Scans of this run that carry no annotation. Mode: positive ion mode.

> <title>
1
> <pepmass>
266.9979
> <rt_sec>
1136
mass       I
---------------------
109.1442   3
123.1522   13
141.1088   3
151.1927   6
155.0770   11
169.1594   14
179.1992   4
180.9286   4
183.1003   7
195.1429   4
203.2201   5
206.2140   5
207.1362   16
209.1230   15
210.2317   3
211.1010   29
223.1724   8
225.1691   10
231.1937   20
239.2409   9
248.2674   8
249.2061   100
END

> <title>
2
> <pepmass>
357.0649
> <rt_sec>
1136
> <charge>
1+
mass       I
---------------------
91.0571    2
116.0701   4
266.9977   6
267.9980   7
268.9947   17
270.9741   6
285.0083   36
286.0086   38
287.0054   100
341.0349   3
357.0661   34
END

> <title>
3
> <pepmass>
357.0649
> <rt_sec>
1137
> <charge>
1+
mass       I
---------------------
115.0970   4
227.0627   3
245.1023   8
266.9660   22
267.9796   24
268.9992   100
271.0495   2
287.0027   6
296.3654   9
297.2012   3
311.3613   4
312.2997   2
321.2130   3
339.2359   10
340.1138   5
341.0633   11
END

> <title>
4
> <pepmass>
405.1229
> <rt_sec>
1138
mass       I
---------------------
100.0174   15
104.0318   13
109.1007   22
148.9897   48
167.0003   91
169.1098   16
224.8228   14
313.2514   100
331.2633   18
333.3271   17
345.0008   17
380.2672   19
402.8493   13
END

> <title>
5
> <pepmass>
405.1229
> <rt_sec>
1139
mass       I
---------------------
148.9943   9
166.9401   17
201.1480   8
203.2517   7
211.2604   10
221.1560   7
279.1083   43
284.2128   9
293.0695   70
295.2506   16
313.3404   78
342.2246   19
345.2100   15
346.9997   32
349.1335   11
359.3994   11
360.3469   26
369.1858   9
386.4258   10
387.3204   100
388.2600   14
389.0571   19
END

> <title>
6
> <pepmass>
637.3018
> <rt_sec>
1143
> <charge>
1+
mass       I
---------------------
184.0724   4
337.0225   7
393.0850   16
469.1156   5
525.1777   44
581.2400   100
637.3026   12
END

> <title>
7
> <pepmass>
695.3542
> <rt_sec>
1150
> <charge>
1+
mass       I
---------------------
183.9819   74
510.4798   39
535.2836   13
549.5511   16
552.6407   21
559.4761   15
565.4406   13
597.4966   27
610.4525   25
613.4100   12
619.2288   13
620.1761   13
635.3301   14
636.3911   24
649.4932   24
650.5162   30
659.5108   20
662.5122   44
663.4645   24
676.4868   38
677.4243   100
678.4203   21
END

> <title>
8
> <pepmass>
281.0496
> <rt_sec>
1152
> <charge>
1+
mass       I
---------------------
123.1345   6
137.0607   4
149.1195   5
165.1526   4
166.1895   4
171.1471   4
179.1260   4
193.2116   4
195.1557   4
203.1022   5
206.2466   4
209.1993   4
221.1724   17
223.1573   9
224.1308   4
235.1447   8
239.1620   10
245.2816   27
246.2554   8
262.2672   6
263.2141   100
264.2985   26
END

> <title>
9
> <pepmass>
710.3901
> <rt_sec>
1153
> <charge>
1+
mass       I
---------------------
367.1810   22
480.4875   23
492.1944   28
525.5566   66
548.4080   32
559.5301   22
563.5223   28
570.5427   27
593.4978   37
612.6417   32
623.4974   51
628.3518   31
629.4779   28
647.4341   51
652.4520   58
664.8164   37
665.6371   81
678.3402   38
692.0105   24
692.6964   100
693.4598   22
701.6552   58
END

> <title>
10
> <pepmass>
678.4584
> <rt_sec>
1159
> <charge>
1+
mass       I
---------------------
95.0194    4
98.9459    4
133.0857   7
156.8920   4
165.0919   5
166.1092   4
175.1596   3
184.0722   100
185.0970   23
197.9771   4
257.7897   3
272.7628   4
321.7791   3
634.4167   5
667.3561   4
END

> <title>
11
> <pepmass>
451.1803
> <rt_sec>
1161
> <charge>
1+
mass       I
---------------------
195.0377   2
212.9681   4
257.2388   2
289.2442   3
352.2984   2
353.3616   3
372.1246   5
373.1350   14
374.0968   100
374.9792   4
391.2843   5
393.2161   4
405.2089   6
406.1497   36
415.2768   5
433.2325   40
434.1104   3
END

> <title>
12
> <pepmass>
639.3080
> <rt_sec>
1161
mass       I
---------------------
184.0722   7
394.0887   3
395.0902   3
526.1813   11
527.1831   22
582.2429   23
583.2460   100
639.3079   27
END

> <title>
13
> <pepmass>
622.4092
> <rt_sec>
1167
mass       I
---------------------
135.0799   7
184.0723   18
185.0972   95
186.1010   43
187.0929   78
188.1005   3
229.0868   2
576.4180   3
577.4195   11
578.4186   100
622.4110   11
END

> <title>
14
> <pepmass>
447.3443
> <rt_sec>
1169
mass       I
---------------------
85.0751    13
99.1103    12
141.0260   70
149.0050   6
289.0535   98
292.3521   3
293.2581   19
307.1238   34
312.1884   3
342.0847   3
347.3339   4
352.8997   3
359.1554   2
365.1375   3
384.3363   3
387.2675   3
402.2157   10
403.2094   5
411.3438   2
429.2533   18
430.2800   10
431.0948   100
END

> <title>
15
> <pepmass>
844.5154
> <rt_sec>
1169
mass       I
---------------------
121.0643   8
133.0854   5
135.0799   13
147.0794   3
149.0959   3
165.0902   8
184.0723   11
209.1171   2
247.2043   12
273.2217   3
291.2305   20
299.1264   100
343.1527   9
844.5223   5
END

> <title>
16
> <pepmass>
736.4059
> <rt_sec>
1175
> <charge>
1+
mass       I
---------------------
184.0771   11
421.2793   6
432.2867   6
536.1213   6
551.5151   26
596.4369   7
602.9623   8
637.4478   100
638.3572   13
662.4839   6
676.5068   13
678.6178   10
679.3328   11
691.8618   8
692.5847   7
695.2914   14
700.5890   12
704.4585   7
716.6493   8
717.8628   11
718.6787   60
719.5416   31
END

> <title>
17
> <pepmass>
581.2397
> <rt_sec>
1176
mass       I
---------------------
147.1167   3
239.0465   4
295.1091   2
337.0236   17
393.0859   33
394.0894   4
469.1169   16
470.1202   3
525.1794   79
526.1831   18
581.2416   100
END

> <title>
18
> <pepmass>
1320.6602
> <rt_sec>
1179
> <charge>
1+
mass       I
---------------------
355.2842   42
502.4578   11
599.2953   43
659.1416   53
660.4680   35
915.3744   29
926.4692   26
1002.0455  87
1057.8356  18
1189.7433  22
1233.9084  38
1239.5106  13
1262.5497  27
1291.5566  57
1303.0607  100
END

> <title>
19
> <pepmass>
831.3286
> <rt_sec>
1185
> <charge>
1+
mass       I
---------------------
194.9297   100
645.6489   6
646.6293   5
659.4402   7
660.3380   3
689.6160   2
707.5151   2
710.3423   2
732.7267   3
733.6498   3
754.5281   2
757.3344   5
769.5310   4
771.3407   5
773.0807   4
785.8635   5
787.6045   3
798.9979   2
800.0763   4
812.5555   16
813.6084   20
814.6565   5
END

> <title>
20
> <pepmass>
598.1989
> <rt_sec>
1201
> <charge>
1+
mass       I
---------------------
223.0772   2
237.0233   4
355.0817   5
449.1429   4
494.3154   2
503.1678   36
513.3421   2
517.5443   4
521.0781   17
535.1219   100
536.0300   3
537.2414   5
538.1148   3
540.3706   2
541.3260   4
542.2641   13
552.7162   2
553.5088   7
563.2123   2
579.5511   2
580.3818   6
581.4133   10
END

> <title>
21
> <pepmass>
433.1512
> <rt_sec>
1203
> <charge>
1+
mass       I
---------------------
210.8776   6
215.1531   12
223.0073   4
245.0093   5
271.1693   13
275.1854   5
279.0608   21
289.1457   6
318.8839   5
320.8947   51
321.9439   6
322.8568   29
335.1101   100
370.2213   4
375.2679   4
377.0756   71
387.3564   4
388.2328   4
414.3473   5
415.3340   19
416.2844   5
417.0811   4
END

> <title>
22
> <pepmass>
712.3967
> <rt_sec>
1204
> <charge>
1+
mass       I
---------------------
299.1317   47
316.9083   15
319.7762   17
321.0019   15
431.3176   15
475.4435   17
569.2905   93
577.8800   17
582.2632   15
613.5664   27
614.6690   42
628.1656   16
631.5577   23
636.6837   19
638.4758   26
649.6216   37
652.3287   29
653.7689   22
654.5669   43
694.4910   68
695.4154   45
703.6272   100
END

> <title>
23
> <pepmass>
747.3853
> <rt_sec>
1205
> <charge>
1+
mass       I
---------------------
419.2274   12
463.3216   23
464.4410   13
465.3153   13
545.4758   12
561.5407   16
562.4585   15
603.8205   16
604.5247   22
631.6829   28
644.2903   17
647.7448   13
649.6702   80
659.7570   13
660.5406   22
687.5330   46
690.2695   15
701.7988   23
711.5393   31
718.8569   14
729.4847   100
730.5161   42
END

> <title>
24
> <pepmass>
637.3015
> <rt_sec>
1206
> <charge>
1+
mass       I
---------------------
337.0225   8
393.0848   17
469.1153   6
525.1777   44
581.2401   100
637.3022   12
END

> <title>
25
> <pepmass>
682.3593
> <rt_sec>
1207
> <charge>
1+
mass       I
---------------------
393.0836   4
525.1783   16
581.2396   100
637.3018   44
END

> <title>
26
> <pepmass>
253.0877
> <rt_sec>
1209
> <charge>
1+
mass       I
---------------------
111.0791   4
133.1761   2
137.0193   2
151.1082   10
155.1393   2
161.1707   2
168.9733   6
175.0672   5
179.1044   4
189.2318   2
193.0905   20
195.0717   48
197.1317   10
207.1900   18
209.2148   7
211.0694   68
217.1439   26
225.2254   7
235.1456   100
236.1171   5
END

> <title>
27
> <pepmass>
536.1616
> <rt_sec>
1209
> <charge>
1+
mass       I
---------------------
104.1063   5
147.0650   4
149.0441   64
167.0545   15
184.0724   14
221.0830   13
223.0623   8
225.0418   8
239.0939   7
261.9044   3
281.0498   73
299.0603   100
302.9071   3
320.9182   6
326.9641   8
341.0166   9
344.9746   34
358.8418   6
359.0269   12
415.0346   17
417.8553   23
476.8695   4
END

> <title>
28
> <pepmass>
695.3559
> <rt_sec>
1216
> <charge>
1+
mass       I
---------------------
291.1295   17
300.0996   17
328.8721   14
407.2912   16
510.4935   33
521.3269   17
539.4401   18
551.4839   30
552.5656   21
590.6319   27
597.5907   23
614.5322   14
619.4677   14
621.3928   39
622.3874   100
635.5318   15
637.4773   24
650.6119   19
676.9578   44
677.6838   77
678.5856   22
686.7129   14
END

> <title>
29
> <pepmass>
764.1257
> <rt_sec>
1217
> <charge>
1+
mass       I
---------------------
351.2697   18
433.2848   16
478.3267   15
503.8597   15
546.4131   15
578.5985   26
579.8379   30
621.6157   24
623.4592   22
630.5010   17
635.4579   17
645.5527   14
663.6520   14
687.7200   15
704.4983   25
706.4083   20
718.6326   16
719.6331   15
727.5089   15
745.6654   39
746.5505   100
747.4276   25
END

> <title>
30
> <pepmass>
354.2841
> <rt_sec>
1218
mass       I
---------------------
103.0674   100
175.1132   80
266.9891   11
295.3112   3
309.1527   3
319.3203   4
336.3884   12
337.2935   41
END

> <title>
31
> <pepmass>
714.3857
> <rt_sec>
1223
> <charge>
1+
mass       I
---------------------
181.0250   4
245.0933   2
283.1082   4
283.2619   3
313.1186   12
369.1812   50
557.2039   33
613.2662   100
669.3286   96
END

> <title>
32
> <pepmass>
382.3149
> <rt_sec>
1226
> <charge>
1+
mass       I
---------------------
97.1151    2
103.0194   100
131.0805   2
175.0820   57
193.1859   2
222.0104   4
290.2993   6
293.1281   2
301.3253   2
318.2348   2
319.2788   13
322.1805   7
324.1929   6
336.2451   7
337.2597   55
338.2515   3
340.6887   2
346.2462   8
347.2109   5
352.3848   4
364.2852   44
365.2326   19
END

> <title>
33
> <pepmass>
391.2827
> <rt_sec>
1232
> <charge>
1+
mass       I
---------------------
113.0715   26
148.9857   90
166.9510   23
195.1421   5
251.0415   7
261.0116   20
279.1751   100
328.1373   2
331.2064   2
373.3402   12
374.2200   4
END

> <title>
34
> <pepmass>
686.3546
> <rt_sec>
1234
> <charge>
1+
mass       I
---------------------
149.0441   26
184.0724   100
221.0830   25
223.0809   8
225.0415   25
239.0934   13
285.0079   11
341.0161   29
342.0150   17
343.0121   19
355.0678   38
356.0668   10
357.0664   24
359.0273   44
360.0241   26
361.0244   56
383.6834   6
400.9907   9
402.9813   11
429.0849   16
431.0842   27
487.2759   13
END

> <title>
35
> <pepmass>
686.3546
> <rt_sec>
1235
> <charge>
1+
mass       I
---------------------
184.0787   9
341.1496   9
342.1029   10
343.0806   11
355.1537   12
356.0828   10
357.2021   11
371.2603   10
429.1972   41
430.1246   26
431.0821   100
432.2297   13
545.4480   7
546.4050   18
571.5212   6
587.6364   6
605.5443   9
623.2974   9
628.5553   6
641.5878   9
668.5773   34
669.4178   71
END

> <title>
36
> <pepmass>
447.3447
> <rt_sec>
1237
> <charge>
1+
mass       I
---------------------
141.0724   83
148.9870   12
167.0144   4
289.0556   100
293.2240   4
299.0562   5
300.0073   10
307.1621   43
341.0680   13
342.1226   20
343.0723   8
349.2604   5
384.1888   8
387.3183   11
390.0363   4
391.1381   4
402.3559   10
429.3478   32
430.4154   14
431.1119   93
431.9591   3
439.0193   4
END

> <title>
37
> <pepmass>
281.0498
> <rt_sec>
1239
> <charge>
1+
mass       I
---------------------
95.1151    3
97.0914    4
113.1373   3
135.1339   5
151.1400   5
155.1645   4
179.2063   4
183.1646   4
193.1672   9
203.2014   4
207.1337   6
209.2393   5
210.1413   4
211.0285   5
223.0593   8
235.2286   18
236.1940   3
245.2592   14
252.2795   3
262.2882   6
263.2569   100
264.1891   12
END

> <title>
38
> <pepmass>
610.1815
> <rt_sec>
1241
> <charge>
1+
mass       I
---------------------
149.0440   16
167.0547   5
184.0723   34
185.0761   6
221.0830   27
239.0935   12
266.9980   5
281.0498   15
285.0081   30
299.0602   20
344.9750   5
355.0681   100
400.9833   11
415.0350   10
418.9943   7
489.0547   3
END

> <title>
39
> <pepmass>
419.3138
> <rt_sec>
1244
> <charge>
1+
mass       I
---------------------
100.1118   8
148.9899   10
149.0224   57
166.9997   16
261.7996   5
281.1930   6
285.0091   11
302.7715   6
351.0896   9
360.8373   100
376.7111   7
END

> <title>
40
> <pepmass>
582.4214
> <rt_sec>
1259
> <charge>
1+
mass       I
---------------------
283.3524   6
284.0325   10
371.2427   3
394.2991   5
400.3750   3
419.3969   3
440.7636   3
441.4483   12
451.2722   4
484.5753   10
501.5668   9
519.4352   34
522.3401   3
523.3535   6
524.4081   74
525.4166   22
526.2285   100
527.3572   15
537.4167   24
538.1950   3
564.4034   35
565.5258   34
END

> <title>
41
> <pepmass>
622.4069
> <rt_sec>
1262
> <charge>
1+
mass       I
---------------------
104.1066   11
124.9993   4
184.0724   100
185.0972   21
186.1011   7
187.0929   9
447.2160   2
END

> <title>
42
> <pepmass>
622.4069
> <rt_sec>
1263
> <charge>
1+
mass       I
---------------------
183.9772   99
185.0029   3
356.0325   2
481.4087   4
506.2665   2
524.4127   2
559.6649   2
562.2266   17
563.2894   11
564.3835   2
566.1252   4
576.7307   4
577.4619   43
578.4476   100
579.4020   3
603.8468   3
604.5269   11
605.4591   6
END

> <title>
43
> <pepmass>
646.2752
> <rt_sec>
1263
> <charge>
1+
mass       I
---------------------
102.0909   6
104.1066   82
124.0726   4
133.0849   3
146.9812   7
166.9400   6
184.0722   15
185.0972   100
186.1054   3
206.0543   7
226.0130   81
242.9117   4
288.9762   31
289.9844   5
305.9792   63
346.0105   13
485.2611   29
506.3578   46
543.3578   10
544.3318   3
602.4315   36
646.2744   63
END

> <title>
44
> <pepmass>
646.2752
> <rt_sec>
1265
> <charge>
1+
mass       I
---------------------
184.1818   3
225.9338   20
305.9081   7
346.0591   3
505.4435   3
506.3911   20
507.3237   4
525.2243   3
544.3787   3
548.5411   2
583.3706   2
586.4418   4
587.4608   5
602.4652   100
603.2765   3
627.4911   3
628.3192   29
629.3309   7
637.2549   9
638.0475   2
END

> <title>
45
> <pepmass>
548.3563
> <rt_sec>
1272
mass       I
---------------------
341.2597   12
363.2913   3
443.2894   5
461.2988   3
485.3912   3
488.3117   27
489.2789   100
490.1373   5
503.3558   5
513.3177   2
530.3348   30
531.3155   10
531.9786   3
END

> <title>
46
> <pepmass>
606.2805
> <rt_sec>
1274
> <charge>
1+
mass       I
---------------------
249.9785   3
267.2341   2
293.1797   5
294.0204   4
321.9446   44
324.0568   4
364.3583   5
465.5136   4
508.4562   2
516.3680   15
521.2210   3
529.2419   2
532.3859   4
545.3672   4
546.3535   74
547.4140   5
548.3462   15
561.4086   3
570.2548   3
587.6511   6
588.2985   100
589.1645   6
END

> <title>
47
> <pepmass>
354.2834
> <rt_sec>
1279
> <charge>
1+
mass       I
---------------------
103.0688   100
175.0527   63
266.9359   8
309.2649   3
319.3597   4
336.3388   14
337.2522   41
END

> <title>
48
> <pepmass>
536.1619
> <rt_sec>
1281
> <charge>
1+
mass       I
---------------------
104.1067   9
147.0651   4
149.0442   57
167.0546   11
184.0725   10
221.0834   13
223.0625   10
225.0418   3
239.0934   7
281.0501   80
299.0606   100
320.9188   3
326.9639   6
341.0167   11
344.9752   23
355.0699   2
358.8436   2
359.0275   15
415.0350   46
417.8555   9
476.8687   12
503.1049   3
END

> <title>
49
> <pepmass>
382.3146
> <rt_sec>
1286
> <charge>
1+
mass       I
---------------------
103.0701   100
175.0981   51
231.1383   3
281.2935   2
295.1890   4
301.2900   2
307.3703   2
318.3394   4
319.3338   9
322.2148   6
324.2705   5
337.2866   36
338.0977   3
339.2514   3
340.9990   3
346.1425   5
347.3192   4
350.1759   3
364.2799   41
365.3055   8
END

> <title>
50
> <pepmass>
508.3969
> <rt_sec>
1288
mass       I
---------------------
305.1634   3
307.1577   20
367.3348   21
371.1274   2
431.1109   4
445.2973   100
445.9250   3
447.3829   3
448.3163   14
449.2863   6
462.6537   5
463.3414   31
490.3935   6
491.3343   2
508.4009   14
END

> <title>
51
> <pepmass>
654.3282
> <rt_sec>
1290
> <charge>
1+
mass       I
---------------------
283.2250   27
327.3659   5
469.4713   13
537.9266   5
546.4255   10
547.3593   5
551.3783   8
569.2099   4
572.5620   6
573.5421   10
578.6334   5
580.3444   6
591.4752   22
594.5396   11
596.4423   8
598.7053   8
609.3624   29
610.4143   5
611.3755   5
619.4698   5
636.3976   38
637.3624   100
END

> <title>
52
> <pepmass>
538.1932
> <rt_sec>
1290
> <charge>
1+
mass       I
---------------------
104.1066   23
149.0441   30
184.0723   47
263.9002   10
271.9814   14
281.0499   19
282.0498   9
283.0472   23
299.0603   27
300.0601   13
301.0577   35
304.9029   25
322.9131   42
346.9720   10
360.8376   25
417.0328   25
419.8507   100
435.8456   7
436.8523   11
453.8557   14
478.8633   87
479.8664   9
END

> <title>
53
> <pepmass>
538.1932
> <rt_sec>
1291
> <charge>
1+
mass       I
---------------------
184.0680   6
237.1188   2
272.0055   5
281.0656   9
282.0654   4
283.0284   16
419.8367   10
429.1808   10
461.1408   3
474.5134   2
475.2888   25
477.7538   8
478.8468   15
480.0393   7
493.3394   10
503.8191   3
505.1329   43
519.4816   7
520.5458   40
521.1880   100
END

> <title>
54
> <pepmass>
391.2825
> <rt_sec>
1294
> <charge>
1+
mass       I
---------------------
71.0972    11
113.0425   28
148.9198   88
166.9506   21
176.8855   2
195.0614   8
251.0709   4
261.0326   24
279.0753   100
346.2544   4
373.1699   11
374.2710   3
END

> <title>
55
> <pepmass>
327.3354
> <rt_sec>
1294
mass       I
---------------------
98.9838    100
127.1118   2
174.9912   31
250.9992   5
285.0497   3
END

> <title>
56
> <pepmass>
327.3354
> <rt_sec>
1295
mass       I
---------------------
174.9675   10
197.2044   4
250.9600   100
253.2071   6
267.2395   13
282.2157   5
283.1863   3
285.2520   2
291.1648   5
309.2060   21
310.2435   5
END

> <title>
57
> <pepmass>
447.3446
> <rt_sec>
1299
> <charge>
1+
mass       I
---------------------
85.0928    17
99.1308    20
141.0404   68
148.9872   6
162.9743   11
267.3013   8
288.0274   5
289.1078   92
307.1422   36
311.3189   6
343.0644   8
384.2108   10
386.7464   5
387.4258   6
389.1277   9
402.2924   13
403.2278   12
415.0028   10
429.3232   32
430.2189   11
431.0853   100
447.3455   10
END

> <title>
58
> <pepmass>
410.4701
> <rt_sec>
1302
mass       I
---------------------
123.0657   4
124.9716   2
139.0869   2
181.0938   3
215.2709   3
216.9419   100
336.2200   3
339.0334   8
347.1663   5
350.1915   15
351.2629   2
353.2414   4
365.3713   16
367.3087   3
369.2422   5
374.3137   2
392.2784   45
393.2097   13
END

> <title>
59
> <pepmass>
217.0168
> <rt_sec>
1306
mass       I
---------------------
111.1112   2
115.0938   3
121.0944   11
129.1105   3
135.0945   4
137.0250   4
143.1454   5
151.1690   3
155.1112   57
157.0911   76
157.9771   12
160.1168   3
173.0693   58
173.9291   8
175.1961   19
176.0816   89
181.1906   4
184.0972   7
199.1656   100
END

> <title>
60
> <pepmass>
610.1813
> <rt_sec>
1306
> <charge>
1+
mass       I
---------------------
100.1120   3
149.0441   17
167.0545   3
184.0722   10
185.0758   2
221.0831   27
225.0422   3
239.0935   13
266.9975   4
281.0499   18
283.2615   2
285.0081   33
299.0603   21
344.9749   5
355.0680   100
400.9827   12
415.0339   9
418.9933   7
489.0519   2
END

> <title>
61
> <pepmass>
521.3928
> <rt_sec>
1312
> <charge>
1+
mass       I
---------------------
184.1434   11
281.0014   13
339.0161   21
382.2587   12
433.3532   13
445.3325   13
447.3875   20
458.1436   41
459.4772   25
461.1580   74
462.0899   11
463.3133   42
475.3264   24
476.3130   85
479.3436   10
485.3447   27
490.9013   12
502.8929   90
503.4974   100
504.4164   63
505.1606   18
512.5748   20
END

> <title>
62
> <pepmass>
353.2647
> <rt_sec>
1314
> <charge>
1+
mass       I
---------------------
97.1113    8
109.0500   25
123.0964   24
125.1595   9
137.0571   17
151.0847   30
165.0940   16
179.1541   14
191.1890   20
193.1402   25
265.2426   10
279.1786   10
283.2538   12
290.1462   10
291.3022   8
293.2553   23
295.1474   10
307.2441   9
309.2692   13
317.3149   29
335.2242   100
336.1737   15
END

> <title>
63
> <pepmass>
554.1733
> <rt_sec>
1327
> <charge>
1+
mass       I
---------------------
223.2087   3
297.3002   3
298.2201   5
327.2155   3
354.9687   3
371.0987   100
424.2343   3
437.2448   3
447.2717   3
449.1028   10
473.5500   7
477.5144   5
494.2936   5
496.4120   3
508.3884   4
509.4395   21
510.8938   3
519.1966   14
535.5407   14
536.5228   21
537.4457   84
538.1685   6
END

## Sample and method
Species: Mus musculus
Instrument: LTQ Orbitrap Velos Pro
Preparation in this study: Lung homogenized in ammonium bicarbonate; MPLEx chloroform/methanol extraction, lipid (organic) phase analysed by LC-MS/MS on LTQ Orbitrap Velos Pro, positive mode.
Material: lung
Method: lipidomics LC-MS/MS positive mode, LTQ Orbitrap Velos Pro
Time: 2 days
Title: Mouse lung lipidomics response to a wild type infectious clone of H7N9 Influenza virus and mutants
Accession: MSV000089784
